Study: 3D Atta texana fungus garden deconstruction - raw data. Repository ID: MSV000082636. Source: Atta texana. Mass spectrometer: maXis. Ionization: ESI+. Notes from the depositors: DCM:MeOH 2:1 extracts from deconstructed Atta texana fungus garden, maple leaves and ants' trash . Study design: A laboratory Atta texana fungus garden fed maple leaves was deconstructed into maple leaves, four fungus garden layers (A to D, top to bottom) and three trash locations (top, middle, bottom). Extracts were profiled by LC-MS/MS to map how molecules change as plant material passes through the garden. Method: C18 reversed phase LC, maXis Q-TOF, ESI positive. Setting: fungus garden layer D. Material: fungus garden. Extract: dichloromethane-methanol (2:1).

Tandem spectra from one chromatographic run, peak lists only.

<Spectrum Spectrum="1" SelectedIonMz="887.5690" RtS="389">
<mz_values>591.259 609.267 592.267 887.570 610.272 608.256 531.245 559.228 223.134 870.581 885.526 149.094 548.240 549.255 560.245 135.082 869.530 307.234 155.071 105.073 161.134 593.269 107.087 184.079 221.119 363.280 209.158 335.226 151.111 269.179 165.091 415.317 449.318 125.058 288.134 407.329</mz_values>
<intensity_values>999 590 433 157 145 129 103 97 88 83 80 79 79 79 73 73 72 63 60 55 55 55 55 54 54 54 52 52 50 50 47 47 47 47 46 45</intensity_values>
</Spectrum>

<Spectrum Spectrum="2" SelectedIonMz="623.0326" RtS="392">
<mz_values>540.006 623.031 477.990 558.015 393.971 475.993 455.987 413.978 415.972 541.009 331.953 351.960 289.943 478.987 373.964 457.983 329.959 353.955 287.948 333.950 290.928 391.976 559.020 291.938 125.992 269.939 395.966 204.974 247.934 371.965 248.978 245.938</mz_values>
<intensity_values>999 880 364 331 245 232 226 145 141 128 119 100 73 62 62 61 51 50 49 48 46 44 42 40 39 38 36 36 35 34 34 33</intensity_values>
</Spectrum>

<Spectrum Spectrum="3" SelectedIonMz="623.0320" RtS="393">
<mz_values>540.007 623.033 477.990 558.017 475.995 393.972 455.987 415.975 541.007 413.977 331.954 351.958 289.941 457.984 269.937 333.949 287.949 353.956 373.964 248.981 291.941 290.926 478.989 245.937 395.967 391.976 311.948 349.966 309.951 494.004 371.972 204.973</mz_values>
<intensity_values>999 866 401 288 241 241 204 145 143 140 137 101 75 62 53 53 48 47 43 43 40 40 39 39 37 36 36 34 34 33 32 32</intensity_values>
</Spectrum>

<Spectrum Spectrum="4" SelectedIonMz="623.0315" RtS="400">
<mz_values>540.006 623.033 477.990 558.016 475.994 393.972 455.988 607.256 413.976 415.972 331.954 545.219 541.011 605.239 547.233 351.960 573.211 575.226 517.224 457.984 289.944 548.240 546.224 606.243 353.956 395.967 529.220 245.935 287.945 559.018 478.988 333.947 520.249 391.974 608.250 373.964</mz_values>
<intensity_values>999 924 409 347 259 244 201 198 151 143 133 129 112 112 91 81 79 73 67 66 65 53 52 50 49 49 47 47 47 44 43 42 42 41 41 41</intensity_values>
</Spectrum>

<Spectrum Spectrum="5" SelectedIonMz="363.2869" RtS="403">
<mz_values>363.288 109.104 161.134 183.113 173.133 147.112 125.063 329.080 191.100 173.097 168.086 139.072 135.105 275.199 121.108 176.108 160.071 145.100 192.145 160.953 123.072 144.092 206.112 211.142 327.254</mz_values>
<intensity_values>999 161 118 115 109 94 88 88 87 78 76 72 69 69 68 68 65 62 61 56 55 55 55 55 55</intensity_values>
</Spectrum>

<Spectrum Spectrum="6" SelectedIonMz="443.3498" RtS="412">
<mz_values>443.343 135.117 157.102 425.338 159.116 175.110 145.101 147.115 133.100 161.134 189.125 253.193 407.329 185.133 149.130 187.149 121.103 285.184 173.130 163.151 197.131 203.180 201.162 149.095 95.086 199.146 215.142 229.158 161.097 137.096 107.085 183.117 187.110 189.164 163.111 131.086</mz_values>
<intensity_values>999 270 260 259 256 237 232 216 192 172 162 162 155 153 151 146 132 127 127 123 123 122 122 120 118 113 112 106 102 100 89 88 87 87 85 83</intensity_values>
</Spectrum>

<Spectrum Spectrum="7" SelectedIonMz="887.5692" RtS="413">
<mz_values>591.260 609.270 592.260 610.272 608.260 531.239 887.566 593.268 559.229 549.252 361.232 870.555 550.251 548.240 590.254 560.235 869.568 611.271 532.240</mz_values>
<intensity_values>999 390 383 186 139 130 123 87 71 69 56 54 46 46 44 42 39 37 33</intensity_values>
</Spectrum>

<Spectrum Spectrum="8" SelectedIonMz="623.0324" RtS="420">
<mz_values>606.270 540.007 623.033 607.273 546.250 530.255 547.256 477.990 558.018 475.994 501.229 393.972 520.271 503.243 455.992 537.271 502.234 413.978 531.257 541.008 465.229 415.973 518.256 548.257 331.953 351.961 457.984 580.289 608.274 493.283 521.276 519.261 289.945 487.212 538.275 578.274</mz_values>
<intensity_values>999 733 709 322 302 297 291 283 238 185 183 162 153 142 133 124 113 105 103 102 101 93 90 85 77 63 59 56 55 54 53 46 40 40 37 36</intensity_values>
</Spectrum>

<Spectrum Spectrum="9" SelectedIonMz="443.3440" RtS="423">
<mz_values>159.117 135.118 147.115 121.103 133.100 109.101 161.132 175.148 157.100 191.181 233.159 177.163 161.096 197.132 187.113 187.150 189.166 119.087 217.157 271.206 145.102 107.085 205.160 163.149 149.135 175.112 215.171 235.135 125.095 441.338 203.181 201.162 141.070 107.052 269.184 219.172</mz_values>
<intensity_values>999 916 909 700 679 633 603 596 573 573 516 488 479 479 458 428 424 414 412 412 410 398 398 396 394 387 387 378 371 368 364 361 350 343 343 338</intensity_values>
</Spectrum>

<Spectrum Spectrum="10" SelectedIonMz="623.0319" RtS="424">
<mz_values>540.005 623.030 477.988 558.015 393.969 475.993 455.987 413.976 415.971 331.954 541.010 351.961 289.942 457.983 353.956 269.937 290.928 395.967 559.015 373.964 311.949 333.948 329.960 287.947 291.942 478.988 267.942</mz_values>
<intensity_values>999 882 385 317 249 238 194 156 133 128 118 77 69 68 61 49 48 44 43 42 41 40 39 39 37 32 32</intensity_values>
</Spectrum>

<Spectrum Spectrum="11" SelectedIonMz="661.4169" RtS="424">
<mz_values>661.414 589.357 476.273 659.439 590.357 329.073 263.138 222.110 534.309 321.178 335.198 477.280 658.465 605.361 490.242 633.420 506.310 641.444 219.181 151.149 169.084 502.323 462.259 189.162 105.072 151.109 365.246 191.180 591.375 168.064 643.404 152.078 175.109 249.145 363.182 439.283</mz_values>
<intensity_values>999 157 115 78 53 48 34 33 31 30 29 29 29 28 28 26 25 25 23 22 22 21 21 21 20 20 20 20 20 20 19 19 19 19 19 17</intensity_values>
</Spectrum>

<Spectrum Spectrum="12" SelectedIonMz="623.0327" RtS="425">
<mz_values>623.032 540.005 477.988 558.016 475.992 455.986 393.969 415.970 331.953 541.006 413.977 351.959 457.984 289.940 291.940 353.954 478.986 290.926 287.946 373.961 535.229 269.934 329.957 395.965</mz_values>
<intensity_values>999 958 429 301 211 205 192 144 116 111 109 96 60 51 48 46 45 44 44 41 40 37 36 36</intensity_values>
</Spectrum>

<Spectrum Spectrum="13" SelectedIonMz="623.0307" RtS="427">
<mz_values>623.030 540.005 477.989 558.017 393.970 475.993 455.986 413.976 415.974 541.007 351.960 331.955 289.942 287.947 457.984 349.966 353.952 333.948 395.967 411.986 416.969 291.939 559.016 329.958 269.933 290.926 478.988 373.961</mz_values>
<intensity_values>999 959 401 324 256 229 193 147 121 117 95 86 78 62 62 46 42 41 40 37 36 36 36 36 36 36 36 35</intensity_values>
</Spectrum>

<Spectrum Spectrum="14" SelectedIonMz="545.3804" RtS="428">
<mz_values>545.379 543.396 489.290 235.169 175.148 207.099 168.065 543.339 469.331 162.099 233.150 467.291 295.156 189.156 205.161 295.212 201.135 237.145 483.354 135.078 179.076 133.091 192.182 249.106 175.093 203.106 225.079 258.216 377.277 163.122 208.089 461.197 203.178 254.131 455.321 111.118</mz_values>
<intensity_values>999 116 100 93 88 86 82 80 79 76 74 72 70 68 68 66 64 63 63 60 58 57 57 54 53 53 53 52 52 51 50 50 49 49 49 47</intensity_values>
</Spectrum>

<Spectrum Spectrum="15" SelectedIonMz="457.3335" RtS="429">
<mz_values>133.101 137.133 457.331 121.102 145.102 207.174 119.084 191.179 189.163 340.279 175.147 187.143 109.102 95.086 189.130 185.131 147.117 177.127 159.115 161.100 205.191 149.134 455.345 123.117 157.102 135.083 121.064 135.118 149.059 199.111 233.191 161.132 341.280 123.082 217.159 227.142</mz_values>
<intensity_values>999 943 905 892 887 872 861 859 836 831 747 737 693 688 660 652 614 609 583 568 563 560 548 535 522 512 504 502 502 487 482 474 454 446 443 443</intensity_values>
</Spectrum>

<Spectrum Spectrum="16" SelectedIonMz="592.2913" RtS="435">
<mz_values>532.270 533.274 592.289 534.271 161.134 560.266 334.216 515.239 184.070 533.220 590.454 455.310 504.269 476.263 151.114 501.227 590.379 133.099 503.217 149.097 488.280 487.251 551.268 175.145 231.173 149.129 147.045 189.164 445.236 221.054 518.261 550.319 135.096 190.122 118.091 504.234</mz_values>
<intensity_values>999 367 191 136 94 91 75 69 64 64 62 61 59 56 54 52 51 51 50 49 49 47 47 45 45 44 44 43 43 42 41 41 40 40 39 39</intensity_values>
</Spectrum>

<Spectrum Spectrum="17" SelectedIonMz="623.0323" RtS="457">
<mz_values>540.006 623.031 477.989 558.016 475.994 393.972 455.987 413.975 415.972 331.954 541.007 351.959 457.982 291.939 269.935 353.959 287.948 545.254 559.019 289.947 564.237 478.989 391.973 309.951 395.967 411.980 329.959 245.940</mz_values>
<intensity_values>999 894 433 374 258 235 210 171 147 132 132 107 62 61 59 55 55 54 54 53 50 47 44 40 36 36 35 35</intensity_values>
</Spectrum>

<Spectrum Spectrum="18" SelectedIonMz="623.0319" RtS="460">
<mz_values>623.031 540.005 477.990 558.016 475.994 393.971 455.988 415.972 413.977 541.007 331.953 351.959 289.944 457.983 290.928 125.992 353.960 373.961</mz_values>
<intensity_values>999 974 376 336 233 228 184 123 120 119 116 61 56 54 47 40 37 37</intensity_values>
</Spectrum>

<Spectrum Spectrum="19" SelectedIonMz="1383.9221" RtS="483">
<mz_values>887.566 888.569 591.261 609.270 889.574 869.559 592.265 610.274 870.565 593.278</mz_values>
<intensity_values>999 600 229 208 154 146 145 75 59 32</intensity_values>
</Spectrum>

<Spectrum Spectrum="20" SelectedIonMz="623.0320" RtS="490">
<mz_values>623.032 540.006 477.990 558.016 475.993 393.971 455.986 541.009 331.953 413.975 415.974 351.960 395.964 329.957 478.993 559.013 373.964 457.981 290.930 291.938 352.943 287.949 289.942 269.934</mz_values>
<intensity_values>999 936 403 304 255 226 205 131 127 126 125 74 57 55 55 53 52 52 52 49 45 44 37 37</intensity_values>
</Spectrum>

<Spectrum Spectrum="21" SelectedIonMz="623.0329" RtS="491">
<mz_values>540.006 623.031 477.989 558.014 475.992 393.970 455.988 413.976 331.953 541.008 415.970 351.960 289.941 457.983 478.986 290.929 353.952 287.946 395.965 352.944 559.018 311.946 333.950 373.964 411.980 291.940 391.973 269.936</mz_values>
<intensity_values>999 881 374 299 261 228 220 135 118 117 111 99 83 63 53 47 47 44 42 40 38 35 35 34 34 32 32 32</intensity_values>
</Spectrum>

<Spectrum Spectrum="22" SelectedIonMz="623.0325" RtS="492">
<mz_values>540.006 623.033 558.016 477.989 475.994 393.970 455.988 415.971 413.977 541.010 331.953 457.985 289.943 351.957 290.927 373.965 353.958 371.968 287.945 391.971 349.963 292.924 559.020 269.938 478.992 395.967 352.945 333.946</mz_values>
<intensity_values>999 915 367 360 249 195 192 153 150 132 125 94 85 72 52 50 47 44 44 43 43 41 41 41 38 37 36 34</intensity_values>
</Spectrum>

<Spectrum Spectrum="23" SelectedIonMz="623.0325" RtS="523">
<mz_values>623.033 540.007 477.990 558.018 475.994 393.971 455.990 415.973 413.978 541.008 331.956 351.960 457.986 559.015 289.947 290.929 329.959 333.951 353.956 269.938 478.996</mz_values>
<intensity_values>999 936 343 266 225 192 189 136 130 115 105 77 54 43 43 41 41 41 40 39 36</intensity_values>
</Spectrum>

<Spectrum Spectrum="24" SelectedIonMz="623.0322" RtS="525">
<mz_values>623.034 540.007 477.989 558.017 455.987 475.995 393.971 331.954 413.977 541.008 415.972 351.961 457.983 289.943 395.965 291.940 373.964 287.946 478.992 353.952 391.975 311.948 290.927 269.935 371.972 559.016</mz_values>
<intensity_values>999 926 346 316 215 208 189 147 144 132 125 100 65 61 61 55 52 51 50 45 43 41 40 37 36 35</intensity_values>
</Spectrum>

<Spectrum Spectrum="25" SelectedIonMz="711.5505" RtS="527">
<mz_values>308.150 276.269 309.153 610.474 244.135 262.143 290.139 280.154 251.089 711.547 288.122 216.137 234.150 364.210 326.164 277.276 189.163 382.218 137.131 218.153 480.336 411.364 709.369 368.212 246.153 350.199 709.525 423.361 435.150 385.101 649.338 369.319 272.131</mz_values>
<intensity_values>999 208 138 135 132 129 120 113 96 83 75 67 67 66 65 63 55 49 48 46 46 44 42 39 35 35 35 33 33 32 32 31 31</intensity_values>
</Spectrum>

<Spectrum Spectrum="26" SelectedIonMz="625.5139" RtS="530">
<mz_values>622.030 623.032 540.007 264.123 477.992 558.021 541.008 393.972 282.133 475.992 262.107 192.138</mz_values>
<intensity_values>999 345 149 90 50 48 44 43 41 40 36 31</intensity_values>
</Spectrum>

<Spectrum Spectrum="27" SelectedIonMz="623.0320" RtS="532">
<mz_values>623.033 540.006 477.990 558.016 455.988 393.971 475.992 415.973 413.978 331.953 541.009 351.963 289.943 189.163 457.982 175.147 353.955 373.964 559.021 395.967 329.960 217.160 478.988 291.939 165.091 125.991 287.948 349.966 391.975 245.937</mz_values>
<intensity_values>999 940 356 304 207 196 190 156 145 130 129 70 60 60 56 49 48 47 47 46 46 45 44 42 42 39 36 34 33 33</intensity_values>
</Spectrum>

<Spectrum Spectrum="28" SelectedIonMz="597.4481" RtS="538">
<mz_values>597.448 411.363 487.375 443.350 412.366 469.363 488.376 444.351 203.069 554.432 270.119 555.428 470.367 579.437 489.381 190.060 409.349 441.374 257.116 537.423 413.372</mz_values>
<intensity_values>999 168 67 46 39 30 24 15 14 14 11 10 9 9 7 7 7 6 6 5 5</intensity_values>
</Spectrum>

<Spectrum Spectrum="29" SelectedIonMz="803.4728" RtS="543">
<mz_values>593.274 801.458 533.253 594.279 592.268 803.471 534.260 595.282 535.263</mz_values>
<intensity_values>999 512 486 403 391 213 180 78 39</intensity_values>
</Spectrum>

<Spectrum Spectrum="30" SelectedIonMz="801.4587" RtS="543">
<mz_values>593.275 801.458 533.253 592.268 594.276 534.258 595.281 535.264 492.173 472.148</mz_values>
<intensity_values>999 482 481 419 388 172 75 41 41 31</intensity_values>
</Spectrum>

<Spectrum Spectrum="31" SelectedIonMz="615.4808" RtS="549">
<mz_values>177.088 193.119 337.235 178.090 309.202 469.348 194.123 338.239 179.101 497.382</mz_values>
<intensity_values>999 433 153 117 108 105 62 49 43 34</intensity_values>
</Spectrum>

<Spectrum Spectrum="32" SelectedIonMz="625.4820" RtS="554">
<mz_values>622.030 181.122 623.033 301.179 540.007 163.111 111.044 231.100 182.127 145.103 273.185 183.136 125.060 135.115 302.181 477.995 475.994 135.082 177.129 541.008 565.457 393.973 455.983 413.973</mz_values>
<intensity_values>999 739 332 187 125 95 94 74 62 60 57 51 49 48 47 47 46 45 43 38 37 37 35 32</intensity_values>
</Spectrum>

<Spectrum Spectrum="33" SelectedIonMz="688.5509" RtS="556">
<mz_values>301.180 181.122 183.138 231.102 302.182 319.190 283.169 273.182 182.124 111.045 163.111 205.122 177.127 320.192 307.297 347.183 317.116 135.118 329.174 163.148 203.107 137.059 313.085 282.278 607.468 345.105 125.061 165.127 137.133 274.188</mz_values>
<intensity_values>999 919 197 190 186 183 134 120 89 86 84 70 70 66 57 56 55 49 45 42 41 40 39 36 36 35 35 33 32 31</intensity_values>
</Spectrum>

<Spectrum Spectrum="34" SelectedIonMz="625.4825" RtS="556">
<mz_values>622.029 623.029 437.340 540.007 181.121 301.179 438.344 541.011 477.988 231.100 455.987 273.184 393.967 558.013 413.972 137.060</mz_values>
<intensity_values>999 303 220 147 131 100 69 56 50 50 43 41 38 37 37 31</intensity_values>
</Spectrum>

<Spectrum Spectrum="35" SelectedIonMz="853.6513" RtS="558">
<mz_values>352.175 334.165 288.160 306.167 853.648 335.167 353.176 316.153 332.148 464.303 752.566 270.147 350.160 260.165 389.210 242.152 243.134 519.350 317.158 520.345 298.141 411.364 307.174 289.162 336.177 446.284 370.185</mz_values>
<intensity_values>999 949 205 199 191 181 177 168 136 82 80 70 63 61 57 53 52 48 47 46 39 35 35 33 31 31 31</intensity_values>
</Spectrum>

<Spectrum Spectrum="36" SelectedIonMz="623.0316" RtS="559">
<mz_values>623.032 540.007 558.015 477.990 475.992 393.970 455.989 413.978 415.976 289.943 541.007 331.954 478.982 349.963 309.955 351.955 181.120 290.923 269.938 291.941 211.090 395.967 559.017 204.972 329.960 282.278 203.111 274.930 352.948 373.961 310.313 245.945 457.985 332.939</mz_values>
<intensity_values>999 955 375 334 299 243 228 188 125 85 82 79 73 69 67 63 58 58 57 56 54 50 49 47 46 44 42 41 40 37 36 36 35 35</intensity_values>
</Spectrum>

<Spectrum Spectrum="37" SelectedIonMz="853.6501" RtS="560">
<mz_values>352.176 334.163 853.644 335.170 288.159 353.177 464.297 538.372 306.170 350.161 316.151 752.562 332.151 426.254 260.166 463.277 370.182 290.175 390.214 147.117 640.434 753.580 394.183 251.166 304.152 336.176 179.067 289.159 593.408 411.360 580.427 121.099 314.135 338.238 384.237 496.364</mz_values>
<intensity_values>999 941 283 275 213 189 188 174 163 145 145 137 134 125 98 95 86 85 78 77 73 73 69 66 65 63 62 61 61 57 53 53 47 47 46 45</intensity_values>
</Spectrum>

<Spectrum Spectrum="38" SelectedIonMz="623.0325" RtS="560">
<mz_values>540.007 623.033 477.991 558.015 393.970 475.993 413.975 541.010 331.956 415.972 455.985 351.961 457.985 352.941 193.051 274.928 291.938 353.958 559.018 287.951 478.985 289.945 125.992 290.929 395.969 211.097 329.952 371.966</mz_values>
<intensity_values>999 880 331 280 191 188 123 122 115 115 108 77 55 55 52 52 51 48 46 42 41 41 38 34 34 32 32 31</intensity_values>
</Spectrum>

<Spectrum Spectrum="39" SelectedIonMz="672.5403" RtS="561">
<mz_values>213.075 211.059 193.049 195.064 411.361 214.081 167.070 151.037 212.060 203.183 149.061 231.088 229.081 161.129 205.162 263.155 453.332 185.086 175.146 165.092 98.989 259.201 269.092 181.131 167.106 132.100 297.263 103.058 196.064 253.073 301.235 189.154 121.071 185.134 127.075 445.350</mz_values>
<intensity_values>999 536 199 194 135 122 108 106 92 90 72 69 66 64 60 59 57 57 56 52 50 50 49 48 48 46 46 46 44 44 44 43 43 43 42 42</intensity_values>
</Spectrum>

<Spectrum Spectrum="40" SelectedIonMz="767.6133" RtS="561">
<mz_values>308.148 290.136 309.153 280.156 306.132 767.606 382.222 424.270 326.156 666.531 288.118 262.143 244.133 438.284 554.407 251.087 204.182 291.144 327.157 189.162 277.180 765.535 536.389 340.219 512.360 411.358 165.094 324.139 234.150 272.132 400.231</mz_values>
<intensity_values>999 241 228 150 148 130 107 105 97 88 82 74 71 71 67 43 41 40 40 40 37 36 36 36 35 35 34 32 32 31 31</intensity_values>
</Spectrum>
